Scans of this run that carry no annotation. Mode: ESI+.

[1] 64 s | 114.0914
[114.091, 1000]
[87.090, 283]

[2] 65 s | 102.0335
[88.023, 1000]
[97.029, 550]

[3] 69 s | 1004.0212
[943.983, 1000]
[888.927, 296]
[926.254, 272]
[911.184, 239]
[776.643, 225]
[410.937, 211]
[881.959, 207]
[384.723, 202]
[825.120, 202]
[511.736, 188]
[945.985, 183]
[815.027, 178]
[779.559, 174]
[459.830, 160]
[530.972, 160]
[937.809, 160]
[492.732, 150]
[670.922, 150]
[676.670, 146]
[944.988, 146]
[545.941, 141]
[341.932, 131]
[947.673, 131]
[1002.209, 117]
[808.118, 113]
[514.754, 108]
[153.804, 28]
[163.938, 28]

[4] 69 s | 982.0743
[943.986, 1000]
[631.294, 571]
[545.922, 538]
[846.592, 504]
[359.148, 471]
[423.991, 471]
[604.758, 412]
[228.124, 386]
[306.212, 378]
[937.054, 378]
[969.472, 378]
[236.175, 370]
[706.340, 370]
[917.442, 370]
[743.108, 353]
[427.666, 344]
[944.053, 344]
[570.988, 328]
[781.965, 319]
[365.155, 302]
[614.831, 294]
[921.997, 294]
[628.854, 277]
[922.032, 252]
[923.026, 235]
[937.833, 227]
[676.846, 219]
[848.988, 219]

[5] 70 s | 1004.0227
[943.985, 1000]
[944.995, 443]
[898.662, 430]
[871.223, 418]
[389.032, 354]
[949.460, 329]
[945.975, 316]
[366.033, 310]
[340.932, 304]
[893.211, 291]
[343.216, 285]
[397.900, 266]
[314.932, 260]
[581.083, 260]
[512.906, 247]
[943.894, 247]
[463.812, 240]
[917.098, 228]
[237.089, 209]
[675.652, 203]
[539.069, 196]
[944.102, 190]
[914.788, 177]
[861.143, 171]
[927.755, 146]
[947.165, 146]
[922.060, 133]
[957.422, 133]

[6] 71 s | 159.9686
[159.967, 1000]
[113.963, 704]
[137.986, 360]
[142.951, 349]
[124.054, 302]
[131.973, 180]

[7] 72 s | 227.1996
[162.116, 1000]
[149.066, 948]
[106.073, 870]
[191.115, 857]
[99.063, 792]
[186.016, 792]
[155.045, 779]
[209.152, 779]
[118.081, 727]
[194.090, 714]
[150.056, 623]
[109.097, 585]
[111.104, 545]
[183.113, 545]
[114.091, 520]
[203.963, 520]
[211.007, 520]
[182.799, 506]
[191.066, 506]
[95.083, 468]
[129.021, 468]

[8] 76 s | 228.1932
[183.105, 1000]
[181.953, 901]
[152.113, 718]
[209.152, 690]
[210.070, 634]
[211.097, 634]
[205.038, 605]
[159.979, 493]
[133.096, 479]
[155.114, 127]

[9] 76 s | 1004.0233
[943.995, 1000]
[569.929, 367]
[945.020, 344]
[413.969, 339]
[903.448, 339]
[944.153, 300]
[324.178, 278]
[443.988, 272]
[738.806, 261]
[601.692, 256]
[579.877, 250]
[782.949, 244]
[829.958, 244]
[579.824, 239]
[634.766, 233]
[943.400, 233]
[404.918, 222]
[692.466, 222]
[772.665, 222]
[790.203, 222]
[822.131, 222]
[914.188, 222]
[491.194, 200]
[577.739, 189]
[663.809, 183]
[718.864, 183]
[918.966, 183]
[790.510, 178]

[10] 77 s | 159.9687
[97.970, 1000]
[159.972, 831]
[117.061, 444]
[123.044, 430]
[114.987, 366]
[113.985, 296]
[113.966, 268]

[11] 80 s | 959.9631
[959.970, 1000]
[217.065, 304]
[744.996, 300]
[126.086, 280]
[957.991, 275]
[541.722, 266]
[501.019, 251]
[713.974, 246]
[464.947, 232]
[249.061, 217]
[449.922, 213]
[613.260, 213]
[825.966, 213]
[447.194, 208]
[708.545, 208]
[862.970, 203]
[533.059, 198]
[530.995, 193]
[772.842, 184]
[857.117, 179]
[867.906, 159]
[855.221, 150]
[870.989, 150]
[290.935, 145]
[901.394, 135]
[871.336, 126]
[790.661, 116]
[958.062, 111]

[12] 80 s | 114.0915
[114.093, 1000]
[96.079, 473]

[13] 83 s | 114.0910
[114.091, 1000]
[113.093, 148]

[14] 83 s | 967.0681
[922.003, 1000]
[922.997, 580]
[303.959, 351]
[789.974, 330]
[662.924, 324]
[869.934, 314]
[249.067, 309]
[325.920, 282]
[924.013, 282]
[842.092, 271]
[211.941, 266]
[889.331, 266]
[623.974, 261]
[297.934, 255]
[321.923, 245]
[454.954, 239]
[677.971, 239]
[453.932, 234]
[678.966, 234]
[543.950, 229]
[790.027, 229]
[341.939, 223]
[833.777, 218]
[418.804, 213]
[615.605, 213]
[676.086, 213]
[518.953, 207]
[565.955, 207]

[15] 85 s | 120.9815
[84.959, 1000]
[79.016, 624]
[102.969, 440]
[90.063, 385]

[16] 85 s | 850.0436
[807.996, 1000]
[850.044, 324]
[675.979, 224]
[738.757, 178]
[589.485, 143]
[649.019, 133]
[202.957, 124]
[743.872, 122]
[807.174, 122]
[774.932, 117]
[500.982, 113]
[340.929, 111]
[563.984, 109]
[452.933, 104]
[299.931, 100]
[805.165, 100]
[175.990, 98]
[312.190, 98]
[809.124, 96]
[812.430, 96]
[451.952, 94]
[583.967, 91]
[808.995, 91]
[228.908, 87]
[364.821, 87]
[543.950, 87]
[731.288, 87]
[746.070, 85]

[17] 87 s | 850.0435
[807.995, 1000]
[850.036, 284]
[809.001, 198]
[319.934, 183]
[531.857, 164]
[359.012, 157]
[480.995, 128]
[651.812, 128]
[309.963, 125]
[572.005, 125]
[592.883, 125]
[602.877, 125]
[196.810, 123]
[247.931, 118]
[317.927, 118]
[246.919, 116]
[554.989, 116]
[675.997, 113]
[352.903, 111]
[523.937, 111]
[409.942, 108]
[248.916, 106]
[693.005, 106]
[693.995, 106]
[383.025, 101]
[583.967, 101]
[695.996, 92]
[544.952, 89]

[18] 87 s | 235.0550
[235.057, 1000]
[218.156, 524]
[217.065, 490]
[131.975, 476]
[95.081, 463]
[188.069, 320]
[171.028, 313]
[126.974, 299]

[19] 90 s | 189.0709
[125.988, 1000]
[146.057, 750]
[172.945, 722]
[162.002, 681]
[143.996, 667]
[170.063, 667]
[112.994, 653]
[171.096, 625]
[170.115, 611]
[119.070, 528]
[173.091, 486]
[189.068, 472]
[101.092, 208]
[85.113, 194]

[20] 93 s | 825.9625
[825.970, 1000]
[337.905, 391]
[695.965, 284]
[581.923, 242]
[451.902, 208]
[274.956, 201]
[520.661, 180]
[254.965, 177]
[693.966, 173]
[747.944, 173]
[247.886, 170]
[279.953, 170]
[402.007, 166]
[509.114, 166]
[558.742, 163]
[449.908, 159]
[579.934, 159]
[693.935, 159]
[251.971, 142]
[265.940, 142]
[822.029, 142]
[260.932, 135]
[823.020, 135]
[298.927, 131]
[712.981, 131]
[821.988, 128]
[365.129, 125]
[458.953, 125]

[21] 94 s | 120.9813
[84.959, 1000]
[111.035, 359]
[88.022, 228]

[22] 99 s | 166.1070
[84.959, 1000]
[147.109, 930]
[131.929, 895]
[123.080, 877]
[144.961, 842]
[131.065, 772]
[148.979, 579]
[127.970, 544]
[155.106, 421]

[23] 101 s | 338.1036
[335.788, 1000]
[252.935, 857]
[151.095, 829]
[321.328, 772]
[237.221, 743]
[297.903, 686]
[335.915, 628]
[171.132, 586]
[274.008, 514]
[308.160, 486]
[296.334, 471]
[227.074, 457]
[321.204, 343]
[298.885, 314]
[213.210, 286]
[177.047, 271]
[242.015, 86]

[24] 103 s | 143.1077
[106.963, 1000]
[107.088, 971]
[125.098, 868]
[100.952, 809]
[106.941, 779]
[84.962, 706]
[83.020, 632]
[143.110, 559]

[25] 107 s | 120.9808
[88.024, 1000]
[105.070, 710]
[85.953, 638]
[102.872, 377]

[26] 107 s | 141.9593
[97.064, 1000]
[84.047, 408]
[81.072, 345]
[124.975, 325]
[111.037, 283]
[125.097, 272]
[123.952, 225]
[83.022, 220]
[107.090, 79]

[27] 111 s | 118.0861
[118.085, 1000]
[100.023, 225]

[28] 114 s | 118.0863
[118.087, 1000]
[108.018, 138]

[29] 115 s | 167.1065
[107.072, 1000]
[143.998, 923]
[151.096, 731]
[139.993, 718]
[167.105, 718]
[133.105, 666]
[84.964, 628]
[114.863, 615]
[111.081, 577]
[120.977, 551]
[148.974, 487]
[130.965, 308]

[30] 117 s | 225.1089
[225.108, 1000]
[208.118, 351]
[183.105, 283]
[185.139, 268]
[207.144, 258]
[123.044, 211]
[200.993, 206]
[127.034, 175]
[182.992, 155]
[210.779, 31]

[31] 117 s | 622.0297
[622.027, 1000]
[278.150, 558]
[478.974, 460]
[552.117, 434]
[475.993, 416]
[403.064, 398]
[131.952, 363]
[309.047, 354]
[494.941, 354]
[533.013, 354]
[383.096, 327]
[444.440, 301]
[301.169, 292]
[429.996, 283]
[292.939, 265]
[309.107, 248]
[285.938, 230]
[594.933, 230]
[345.145, 186]
[365.129, 177]
[386.140, 53]

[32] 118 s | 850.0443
[808.000, 1000]
[850.047, 376]
[808.988, 306]
[655.968, 232]
[413.144, 203]
[225.935, 197]
[820.758, 188]
[348.013, 185]
[809.992, 182]
[461.012, 177]
[810.222, 171]
[480.193, 168]
[281.128, 165]
[450.969, 156]
[789.030, 156]
[412.934, 153]
[475.989, 150]
[451.940, 147]
[500.987, 144]
[453.924, 138]
[635.954, 138]
[411.022, 132]
[573.152, 132]
[515.111, 126]
[676.975, 126]
[319.933, 124]
[551.823, 124]
[293.119, 121]

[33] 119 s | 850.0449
[807.997, 1000]
[850.043, 312]
[297.945, 186]
[328.052, 186]
[254.949, 183]
[228.912, 180]
[451.957, 171]
[225.117, 166]
[227.923, 166]
[563.979, 166]
[809.017, 166]
[449.969, 163]
[677.985, 163]
[246.923, 154]
[675.975, 143]
[341.168, 140]
[234.957, 137]
[431.943, 137]
[365.125, 134]
[249.733, 131]
[318.920, 131]
[369.186, 126]
[424.941, 123]
[276.971, 117]
[471.950, 117]
[594.952, 117]
[545.946, 114]
[810.012, 114]

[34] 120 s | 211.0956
[143.998, 1000]
[158.009, 938]
[193.105, 800]
[152.083, 754]
[195.123, 723]
[150.138, 677]
[87.044, 215]

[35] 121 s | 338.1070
[151.070, 1000]
[225.108, 942]
[89.058, 928]
[111.085, 899]
[101.062, 870]
[161.060, 870]
[319.293, 783]
[226.087, 638]
[88.046, 522]
[320.285, 522]
[276.194, 305]
[338.109, 246]
[248.957, 87]

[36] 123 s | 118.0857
[118.085, 1000]
[118.440, 199]
[118.557, 48]
[118.386, 42]
[118.137, 33]

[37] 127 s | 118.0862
[118.086, 1000]
[92.049, 49]

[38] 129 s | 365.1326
[167.073, 1000]
[365.136, 524]
[153.051, 346]
[327.052, 292]
[132.078, 286]
[347.313, 276]
[154.058, 270]
[185.082, 270]
[348.094, 265]
[138.995, 254]
[265.137, 254]
[315.122, 254]
[239.135, 243]
[346.187, 238]
[232.096, 227]
[193.052, 216]
[363.149, 205]
[188.012, 200]
[359.992, 184]
[303.349, 32]

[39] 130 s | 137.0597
[137.062, 1000]
[79.016, 489]
[94.041, 397]

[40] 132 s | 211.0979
[195.124, 1000]
[105.033, 458]
[169.054, 355]
[178.069, 355]
[101.062, 276]
[149.055, 271]
[93.132, 261]
[125.099, 256]
[193.108, 251]
[97.996, 246]
[135.009, 232]
[82.022, 217]
[155.067, 202]
[93.007, 197]
[123.073, 197]
[165.094, 182]
[139.072, 172]
[188.967, 133]
[190.786, 133]
[191.968, 133]
[175.090, 128]
[131.070, 113]
[194.849, 89]
[77.935, 30]

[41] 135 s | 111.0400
[87.003, 1000]
[105.017, 637]
[82.018, 611]
[99.012, 531]
[97.026, 478]
[99.874, 195]

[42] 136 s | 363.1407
[167.069, 1000]
[185.083, 971]
[181.046, 438]
[111.079, 433]
[178.067, 409]
[330.093, 409]
[327.185, 357]
[105.013, 351]
[184.950, 322]
[185.109, 322]
[326.085, 322]
[312.200, 316]
[342.881, 316]
[123.084, 304]
[217.089, 304]
[163.044, 298]
[361.151, 298]
[87.040, 292]
[213.121, 292]
[344.178, 292]
[163.077, 281]
[123.040, 269]
[182.057, 269]
[316.974, 269]
[345.185, 269]
[309.114, 263]
[249.975, 257]
[273.120, 257]

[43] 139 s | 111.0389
[88.026, 1000]
[99.012, 923]
[74.976, 861]

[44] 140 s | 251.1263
[217.109, 1000]
[227.072, 591]
[251.130, 582]
[215.122, 563]
[237.074, 555]
[133.028, 527]
[127.052, 482]
[198.115, 482]
[197.109, 436]
[170.177, 364]
[234.160, 364]
[191.071, 336]
[228.049, 336]
[234.930, 327]
[234.135, 164]
[219.250, 118]
[185.039, 109]

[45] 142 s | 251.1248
[251.122, 1000]
[235.142, 342]
[113.097, 335]
[130.981, 335]
[215.131, 322]
[235.114, 315]
[117.096, 309]
[123.088, 309]
[193.146, 269]
[217.106, 228]
[216.158, 221]
[197.064, 134]
[234.912, 40]

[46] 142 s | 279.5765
[268.072, 1000]
[269.133, 813]
[277.074, 813]
[184.067, 704]
[181.005, 681]
[251.111, 670]
[149.025, 649]
[263.079, 616]
[184.002, 604]
[198.924, 604]
[221.076, 604]
[250.059, 604]
[155.087, 572]
[218.109, 550]
[263.117, 539]
[151.075, 528]
[153.048, 528]
[227.095, 517]
[190.007, 495]
[225.146, 495]
[261.080, 495]
[206.084, 484]
[203.028, 473]
[191.085, 451]
[220.940, 451]
[243.167, 451]
[259.060, 451]
[151.034, 407]

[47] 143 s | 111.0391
[78.002, 1000]
[87.003, 1000]
[99.012, 729]
[97.026, 671]

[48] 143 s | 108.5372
[98.513, 1000]
[89.506, 355]
[90.946, 290]
[100.216, 277]
[100.099, 271]
[100.127, 148]

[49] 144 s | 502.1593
[502.163, 1000]
[288.077, 598]
[113.021, 588]
[416.205, 588]
[297.132, 559]
[458.238, 549]
[203.107, 539]
[274.176, 530]
[186.092, 490]
[303.956, 481]
[248.008, 471]
[277.093, 441]
[389.213, 432]
[393.216, 432]
[231.197, 412]
[372.954, 383]
[274.097, 373]
[494.711, 373]
[350.145, 363]
[183.980, 353]
[232.987, 353]
[260.156, 353]
[455.018, 353]
[384.225, 333]
[265.901, 324]
[304.129, 255]
[239.083, 245]
[261.103, 216]

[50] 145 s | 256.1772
[239.147, 1000]
[155.102, 657]
[211.111, 602]
[187.173, 565]
[103.072, 556]
[161.095, 556]
[182.157, 519]
[193.135, 481]
[139.072, 472]
[113.093, 444]
[165.089, 444]
[181.128, 435]
[127.075, 426]
[150.970, 352]
[164.107, 333]
[183.094, 324]
[240.169, 296]
[193.113, 269]
[86.879, 148]

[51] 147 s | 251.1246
[251.128, 1000]
[222.052, 285]
[235.171, 249]
[236.129, 221]
[148.089, 217]
[117.089, 206]
[191.938, 206]
[149.102, 198]
[215.131, 198]
[181.085, 190]
[197.081, 190]
[189.016, 182]
[209.111, 182]
[232.147, 150]
[93.069, 142]
[99.047, 126]

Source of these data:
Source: Homo sapiens
Instrument: maXis
Study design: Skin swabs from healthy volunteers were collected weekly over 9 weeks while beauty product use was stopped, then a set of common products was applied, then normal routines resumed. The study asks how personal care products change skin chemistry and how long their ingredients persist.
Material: skin swab, Face
Clinical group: healthy
Time: week 9
Method: C18 positive ESI, maXis Q-TOF
Treatment: personal products resumed
Data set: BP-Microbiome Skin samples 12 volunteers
